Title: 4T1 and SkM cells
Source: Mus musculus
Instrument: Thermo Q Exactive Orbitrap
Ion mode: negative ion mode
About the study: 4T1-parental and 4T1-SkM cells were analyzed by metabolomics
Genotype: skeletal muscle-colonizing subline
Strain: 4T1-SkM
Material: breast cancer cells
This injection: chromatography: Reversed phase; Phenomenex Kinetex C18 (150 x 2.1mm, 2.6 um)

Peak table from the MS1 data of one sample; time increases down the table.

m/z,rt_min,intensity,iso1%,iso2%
532.251,2.43,2.2e3,-,-
213.186,2.44,5.3e4,13,-
543.481,2.44,1.0e4,-,-
468.233,2.44,4.9e3,-,-
199.133,2.44,4.5e3,-,-
172.097,2.44,3.1e3,-,-
87.044,2.44,2.3e3,-,-
671.268,2.44,5.3e4,42,-
698.287,2.44,1.6e4,-,-
187.097,2.44,5.2e3,-,-
347.262,2.45,2.1e4,-,-
134.864,2.45,1.9e4,-,-
374.282,2.45,7.2e3,-,-
677.449,2.45,4.9e3,-,-
590.339,2.45,3.9e3,-,-
226.801,2.45,3.3e3,-,-
496.302,2.45,3.0e3,-,-
375.494,2.45,2.8e3,-,-
301.238,2.45,2.6e3,-,-
251.202,2.46,1.4e4,-,-
125.899,2.46,1.3e4,-,-
99.924,2.46,9.4e3,-,-
157.991,2.46,3.8e3,-,-
115.002,2.46,3.7e3,-,-
431.320,2.46,3.1e3,-,-
155.082,2.46,2.4e3,-,-
557.497,2.46,2.4e3,-,-
401.141,2.46,2.3e3,-,-
166.993,2.46,2.2e3,-,-
327.233,2.47,8.2e4,-,-
399.274,2.47,1.4e4,-,-
171.102,2.47,1.3e4,-,-
535.350,2.47,3.7e3,-,-
417.304,2.47,3.2e3,-,-
277.217,2.48,8.7e3,-,-
404.329,2.48,1.3e4,-,-
239.201,2.48,1.2e4,-,-
761.533,2.48,4.2e3,-,-
78.917,2.48,3.8e3,-,-
182.921,2.48,3.2e3,-,-
116.962,2.48,2.5e3,-,-
599.368,2.48,1.8e3,-,-
92.024,2.49,3.9e4,-,-
90.008,2.49,3.7e4,-,-
116.024,2.49,1.8e4,-,-
93.008,2.49,1.4e4,-,-
117.019,2.49,1.4e4,-,-
91.029,2.49,1.4e4,-,-
104.024,2.49,1.3e4,-,-
138.940,2.49,3.5e3,-,-
161.045,2.49,3.5e3,-,-
144.041,2.49,3.2e3,-,-
215.051,2.49,2.8e3,-,-
136.990,2.49,2.7e3,-,-
118.931,2.50,3.5e4,-,-
125.899,2.50,1.0e4,-,-
450.296,2.50,6.1e3,-,-
701.540,2.50,6.0e3,-,-
586.531,2.50,3.9e3,-,-
103.002,2.50,3.4e3,-,-
144.066,2.50,2.9e3,-,-
820.563,2.50,2.8e3,-,-
166.017,2.50,2.5e3,-,-
217.854,2.50,2.4e3,-,-
248.080,2.51,7.0e4,17,-
407.265,2.51,7.0e4,-,-
311.296,2.51,6.6e4,30,-
403.325,2.51,5.3e4,-,-
557.108,2.51,4.4e4,-,-
126.904,2.51,4.3e4,-,-
387.294,2.51,4.0e4,31,-
132.867,2.51,3.9e4,-,-
485.069,2.51,3.7e4,-,-
373.278,2.51,3.7e4,-,-
128.034,2.51,3.6e4,-,-
361.279,2.51,3.1e4,-,-
329.289,2.51,2.8e4,22,-
465.307,2.51,2.2e4,24,-
579.358,2.51,2.0e4,-,-
451.292,2.51,1.8e4,-,-
597.368,2.51,1.8e4,52,-
611.384,2.51,1.6e4,56,25
225.796,2.51,1.6e4,-,-
299.259,2.51,1.5e4,-,-
241.072,2.51,1.4e4,-,-
534.353,2.51,1.3e4,-,-
441.262,2.51,1.2e4,40,-
136.862,2.51,1.2e4,-,-
419.319,2.51,1.2e4,-,-
527.253,2.51,1.1e4,-,-
246.122,2.51,1.1e4,-,-
132.899,2.51,1.0e4,-,-
611.329,2.51,9.9e3,48,-
613.560,2.51,8.6e3,46,-
481.302,2.51,8.1e3,-,-
249.078,2.51,7.4e3,-,-
224.803,2.51,7.3e3,-,-
641.593,2.51,6.8e3,49,-
535.274,2.51,6.5e3,-,-
185.118,2.51,5.3e3,-,-
230.986,2.51,4.9e3,-,-
171.011,2.51,4.6e3,-,-
194.049,2.51,4.6e3,-,-
130.991,2.51,4.5e3,-,-
95.552,2.51,4.5e3,-,-
248.960,2.51,4.3e3,-,-
424.273,2.51,4.1e3,-,-
227.793,2.51,4.1e3,-,-
551.362,2.51,4.0e3,-,-
199.133,2.51,3.9e3,-,-
405.287,2.51,3.9e3,-,-
327.180,2.51,3.7e3,-,-
614.358,2.51,3.5e3,-,-
870.623,2.51,3.2e3,-,-
876.506,2.51,3.2e3,-,-
173.117,2.51,3.2e3,-,-
378.277,2.51,2.8e3,-,-
205.072,2.51,2.5e3,-,-
129.029,2.51,2.5e3,-,-
91.002,2.52,5.1e3,-,-
156.004,2.52,2.7e3,-,-
425.292,2.52,1.6e4,-,-
439.306,2.52,1.4e4,-,-
415.262,2.52,6.3e3,-,-
459.327,2.52,5.4e3,-,-
409.255,2.53,7.2e3,-,-
357.302,2.53,5.1e3,-,-
297.244,2.54,1.4e4,-,-
99.924,2.54,9.9e3,-,-
162.019,2.54,2.6e3,-,-
633.529,2.55,2.8e4,48,-
337.311,2.55,2.1e4,22,-
884.538,2.55,7.6e3,-,-
663.487,2.55,4.9e3,-,-
702.542,2.55,4.0e3,-,-
389.520,2.55,3.2e3,-,-
185.154,2.55,3.1e3,-,-
223.020,2.55,2.6e3,-,-
375.494,2.55,2.6e3,-,-
118.931,2.56,2.2e4,-,-
857.519,2.56,8.4e3,50,-
135.044,2.56,4.9e3,-,-
156.998,2.56,3.1e3,-,-
187.133,2.56,2.7e3,-,-
379.243,2.56,2.7e3,-,-
107.035,2.56,5.3e4,-,-
145.051,2.56,3.3e4,-,-
131.035,2.56,2.8e4,-,-
133.051,2.56,2.6e4,-,-
90.008,2.56,2.1e4,-,-
120.055,2.56,2.0e4,-,-
273.207,2.56,1.3e4,-,-
295.189,2.56,1.2e4,-,-
159.066,2.56,1.2e4,-,-
323.190,2.56,1.1e4,-,-
171.067,2.56,1.0e4,-,-
136.050,2.56,9.7e3,-,-
134.035,2.56,9.5e3,-,-
635.474,2.56,8.7e3,-,-
309.205,2.56,7.1e3,-,-
832.605,2.56,6.6e3,-,-
864.569,2.56,5.2e3,-,-
65.013,2.56,2.8e3,-,-
166.993,2.56,2.8e3,-,-
146.965,2.56,2.1e3,-,-
329.249,2.57,5.2e4,29,-
883.535,2.57,1.1e4,-,-
116.070,2.57,3.3e3,-,-
513.360,2.57,3.2e3,-,-
138.940,2.57,3.0e3,-,-
677.449,2.57,3.0e3,-,-
521.219,2.57,2.7e3,-,-
341.270,2.58,2.9e4,14,-
439.306,2.58,2.2e4,-,-
299.259,2.58,1.2e4,-,-
378.304,2.58,1.1e4,-,-
393.312,2.58,6.8e3,-,-
495.300,2.58,5.9e3,-,-
425.268,2.58,4.6e3,-,-
136.963,2.58,4.5e3,-,-
780.571,2.58,3.8e3,-,-
525.310,2.58,3.6e3,-,-
447.236,2.58,3.6e3,-,-
475.383,2.58,2.6e3,-,-
425.292,2.59,2.1e4,-,-
830.593,2.59,1.4e4,-,-
144.040,2.59,2.9e3,-,-
112.003,2.59,2.2e3,-,-
583.513,2.60,3.9e4,41,-
299.223,2.60,1.0e4,-,-
349.205,2.60,8.0e3,-,-
348.265,2.60,4.4e3,-,-
85.028,2.60,3.9e3,-,-
107.035,2.60,2.7e4,-,-
521.390,2.60,1.6e4,-,-
99.924,2.60,1.0e4,-,-
863.566,2.60,9.4e3,-,-
248.960,2.60,3.2e3,-,-
269.212,2.60,3.2e3,-,-
885.545,2.60,3.1e3,-,-
149.060,2.60,2.9e3,-,-
329.271,2.60,2.6e3,-,-
182.921,2.60,2.6e3,-,-
727.612,2.60,2.4e3,-,-
297.244,2.61,2.0e4,-,-
773.534,2.61,5.7e3,-,-
108.901,2.61,4.1e3,-,-
833.610,2.61,2.6e3,-,-
212.005,2.61,2.5e3,-,-
71.012,2.62,5.3e3,-,-
524.278,2.63,1.4e4,36,-
164.034,2.63,3.8e3,-,-
184.915,2.63,3.5e3,-,-
134.864,2.64,2.3e4,-,-
221.800,2.64,2.1e4,-,-
136.862,2.64,1.1e4,-,-
157.871,2.64,8.6e3,-,-
146.907,2.64,7.7e3,-,-
180.989,2.64,6.3e3,-,-
180.923,2.64,5.7e3,-,-
122.023,2.64,5.1e3,-,-
144.066,2.64,4.3e3,-,-
113.988,2.64,4.1e3,-,-
226.801,2.64,4.1e3,-,-
539.326,2.64,3.8e3,-,-
147.945,2.64,3.5e3,-,-
250.145,2.64,3.0e3,-,-
136.990,2.64,3.0e3,-,-
271.228,2.64,2.6e3,-,-
217.854,2.64,2.6e3,-,-
116.892,2.64,1.8e3,-,-
140.985,2.65,3.2e4,-,-
130.040,2.65,2.6e4,-,-
131.035,2.65,2.6e4,-,-
132.056,2.65,2.1e4,-,-
120.055,2.65,1.9e4,-,-
145.051,2.65,1.9e4,-,-
641.091,2.65,1.5e4,-,-
157.051,2.65,1.4e4,-,-
609.528,2.65,1.3e4,51,-
125.899,2.65,1.3e4,-,-
144.056,2.65,4.6e3,-,-
227.793,2.65,4.1e3,-,-
171.040,2.65,3.2e3,-,-
124.006,2.65,3.1e3,-,-
187.097,2.65,2.7e3,-,-
141.923,2.65,2.6e3,-,-
129.029,2.65,2.5e3,-,-
419.301,2.65,2.4e3,-,-
141.984,2.65,2.3e3,-,-
128.003,2.65,4.2e3,-,-
136.039,2.65,1.9e3,-,-
157.005,2.66,2.0e3,-,-
239.060,2.67,7.7e3,-,-
128.958,2.67,3.7e3,-,-
664.491,2.67,3.1e3,-,-
301.238,2.67,2.4e3,-,-
462.351,2.67,2.3e3,-,-
391.262,2.68,6.9e4,26,35
248.080,2.68,6.3e4,33,-
392.308,2.68,4.6e4,-,-
844.608,2.68,1.9e4,-,-
130.040,2.68,1.5e4,-,-
241.073,2.68,1.4e4,-,-
147.067,2.68,7.8e3,-,-
246.122,2.68,7.4e3,-,-
332.175,2.68,5.2e3,-,-
768.530,2.68,3.5e3,-,-
351.291,2.68,3.5e3,-,-
269.213,2.68,3.3e3,-,-
132.922,2.68,3.2e3,-,-
155.082,2.68,3.2e3,-,-
418.300,2.68,3.0e3,-,-
833.609,2.68,2.7e3,-,-
105.044,2.69,4.6e3,-,-
87.044,2.69,3.1e3,-,-
671.351,2.69,3.1e3,-,-
890.584,2.69,3.0e3,-,-
129.037,2.69,2.6e3,-,-
765.556,2.69,2.5e3,-,-
82.028,2.70,6.8e3,-,-
343.268,2.70,2.3e3,-,-
305.249,2.71,5.5e4,22,-
365.248,2.71,4.5e4,-,-
107.035,2.71,4.4e4,-,-
92.024,2.71,2.6e4,-,-
109.039,2.71,2.2e4,-,-
299.259,2.71,1.1e4,-,-
110.035,2.71,1.1e4,-,-
118.040,2.71,9.7e3,-,-
69.008,2.71,3.5e3,-,-
138.030,2.71,3.3e3,-,-
761.533,2.71,3.1e3,-,-
113.023,2.71,2.3e3,-,-
169.086,2.71,2.1e3,-,-
571.513,2.72,3.1e4,47,-
287.223,2.72,7.1e3,-,-
337.205,2.72,6.1e3,-,-
80.915,2.72,4.5e3,-,-
309.205,2.72,3.7e3,-,-
395.293,2.72,3.4e3,-,-
166.017,2.72,3.3e3,-,-
179.055,2.72,3.2e3,-,-
447.334,2.72,3.1e3,-,-
389.099,2.72,2.8e3,-,-
209.004,2.72,2.7e3,-,-
138.940,2.72,2.1e3,-,-
375.094,2.72,2.1e3,-,-
187.072,2.72,2.0e3,-,-
818.593,2.73,4.8e4,50,16
248.582,2.73,1.2e4,-,-
792.577,2.73,1.1e4,-,-
822.565,2.73,3.5e3,-,-
182.921,2.73,3.2e3,-,-
248.973,2.73,3.0e3,-,-
116.070,2.73,2.9e3,-,-
223.020,2.73,1.9e3,-,-
513.360,2.74,2.1e3,-,-
441.322,2.75,7.7e3,-,-
427.306,2.75,6.4e3,-,-
889.581,2.75,4.6e3,-,-
417.279,2.75,4.6e3,-,-
100.003,2.75,3.2e3,-,-
353.199,2.75,3.2e3,-,-
450.263,2.75,3.1e3,-,-
405.287,2.75,2.8e3,-,-
267.233,2.75,5.1e4,20,-
778.561,2.75,9.5e3,-,-
125.899,2.75,9.1e3,-,-
597.528,2.75,6.7e3,-,-
443.259,2.75,3.9e3,-,-
201.906,2.76,3.4e3,-,-
89.023,2.77,5.5e4,-,-
126.904,2.77,4.2e4,-,-
392.284,2.77,3.6e4,-,-
775.550,2.77,3.1e4,52,14
119.034,2.77,2.4e4,-,-
500.279,2.77,2.2e4,26,-
845.609,2.77,1.0e4,-,-
172.957,2.77,9.3e3,-,-
641.572,2.77,6.4e3,62,-
129.975,2.77,4.7e3,-,-
157.991,2.77,4.6e3,-,-
145.086,2.77,4.0e3,-,-
105.018,2.77,3.8e3,-,-
180.972,2.77,3.5e3,-,-
595.373,2.77,3.2e3,-,-
161.045,2.77,3.1e3,-,-
154.946,2.77,2.9e3,-,-
194.049,2.77,2.6e3,-,-
212.005,2.77,2.5e3,-,-
509.261,2.77,2.3e3,-,-
68.994,2.77,2.1e3,-,-
394.300,2.77,1.8e3,-,-
108.995,2.78,6.9e4,4,-
136.890,2.78,5.2e4,-,-
132.867,2.78,4.3e4,-,-
118.931,2.78,3.0e4,-,-
223.798,2.78,2.7e4,-,-
107.035,2.78,2.7e4,-,-
135.894,2.78,2.0e4,-,-
145.051,2.78,1.8e4,-,-
133.051,2.78,1.8e4,-,-
130.040,2.78,1.7e4,-,-
109.039,2.78,1.6e4,-,-
155.873,2.78,1.4e4,-,-
194.988,2.78,1.3e4,-,-
125.899,2.78,1.1e4,-,-
122.035,2.78,1.1e4,-,-
132.899,2.78,9.7e3,-,-
118.040,2.78,8.8e3,-,-
134.035,2.78,8.2e3,-,-
107.024,2.78,7.1e3,-,-
157.024,2.78,3.9e3,-,-
143.990,2.78,3.4e3,-,-
266.152,2.78,3.2e3,-,-
590.339,2.78,3.2e3,-,-
178.880,2.78,3.1e3,-,-
185.154,2.78,2.9e3,-,-
130.050,2.78,2.8e3,-,-
680.550,2.78,2.6e3,-,-
129.029,2.78,2.2e3,-,-
305.249,2.79,5.1e4,22,-
92.024,2.79,3.3e4,-,-
90.008,2.79,2.3e4,-,-
91.029,2.79,1.4e4,-,-
93.008,2.79,9.0e3,-,-
108.019,2.79,8.8e3,-,-
146.907,2.79,8.0e3,-,-
156.997,2.79,4.5e3,-,-
240.081,2.79,2.7e3,-,-
331.264,2.80,1.8e4,35,-
293.249,2.81,4.9e3,-,-
173.117,2.81,4.5e3,-,-
557.497,2.81,3.1e3,-,-
297.120,2.81,2.9e3,-,-
249.153,2.81,2.7e3,-,-
171.040,2.81,2.6e3,-,-
144.040,2.81,2.4e3,-,-
173.056,2.81,2.0e3,-,-
